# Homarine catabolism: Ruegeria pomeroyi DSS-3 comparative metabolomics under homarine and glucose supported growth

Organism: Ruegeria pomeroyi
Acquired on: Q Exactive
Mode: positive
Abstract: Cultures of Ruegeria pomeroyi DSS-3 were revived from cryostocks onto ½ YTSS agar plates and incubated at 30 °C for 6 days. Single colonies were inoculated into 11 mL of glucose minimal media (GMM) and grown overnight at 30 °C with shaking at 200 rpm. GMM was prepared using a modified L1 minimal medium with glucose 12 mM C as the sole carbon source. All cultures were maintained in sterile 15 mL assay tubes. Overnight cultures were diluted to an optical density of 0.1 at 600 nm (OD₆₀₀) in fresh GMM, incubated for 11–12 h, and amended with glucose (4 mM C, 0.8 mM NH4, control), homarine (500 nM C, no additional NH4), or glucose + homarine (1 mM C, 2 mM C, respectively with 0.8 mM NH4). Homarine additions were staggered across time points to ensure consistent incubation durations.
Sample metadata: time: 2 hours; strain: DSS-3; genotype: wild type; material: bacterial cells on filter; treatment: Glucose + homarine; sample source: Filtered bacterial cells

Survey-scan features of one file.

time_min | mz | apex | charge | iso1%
11.74 | 502.2173 | 1.9e5 | - | -
11.74 | 89.0716 | 4.8e4 | - | -
11.74 | 214.0064 | 4.2e4 | - | -
11.74 | 105.0452 | 4.2e4 | - | -
11.74 | 93.0744 | 4.1e4 | - | -
11.74 | 158.1541 | 4.0e4 | - | -
11.74 | 230.2480 | 3.2e4 | - | -
11.74 | 137.1157 | 3.1e4 | - | -
11.74 | 235.0809 | 2.9e4 | - | -
11.74 | 92.0712 | 2.4e4 | - | -
11.74 | 515.0446 | 2.4e4 | - | -
11.74 | 222.1126 | 2.3e4 | - | -
11.74 | 156.1021 | 2.3e4 | - | -
11.76 | 546.1815 | 9.8e4 | - | -
11.76 | 72.0451 | 7.9e4 | - | -
11.76 | 181.0115 | 2.4e4 | - | -
11.76 | 478.8645 | 1.9e4 | - | -
11.78 | 384.1150 | 4.9e4 | - | -
11.78 | 157.1702 | 2.4e4 | - | -
11.78 | 140.0568 | 2.0e4 | - | -
11.79 | 139.1231 | 4.2e4 | - | -
11.79 | 540.1642 | 3.0e4 | - | -
11.79 | 117.1139 | 2.1e4 | - | -
11.79 | 136.9711 | 2.0e4 | - | -
11.79 | 233.9149 | 1.9e4 | - | -
11.79 | 244.1907 | 1.9e4 | - | -
11.81 | 378.1500 | 5.1e4 | - | -
11.81 | 131.0817 | 4.5e4 | - | -
11.81 | 301.1322 | 4.2e4 | - | -
11.81 | 744.1294 | 3.6e4 | - | -
11.81 | 444.2117 | 3.4e4 | - | -
11.81 | 290.2691 | 3.4e4 | - | -
11.81 | 367.0942 | 3.3e4 | - | -
11.81 | 168.0324 | 2.7e4 | - | -
11.81 | 722.1482 | 2.4e4 | - | -
11.81 | 103.9561 | 2.3e4 | - | -
11.81 | 155.1180 | 2.2e4 | - | -
11.81 | 199.1805 | 1.7e4 | - | -
11.81 | 143.1543 | 1.7e4 | - | -
11.82 | 72.0815 | 1.3e5 | - | -
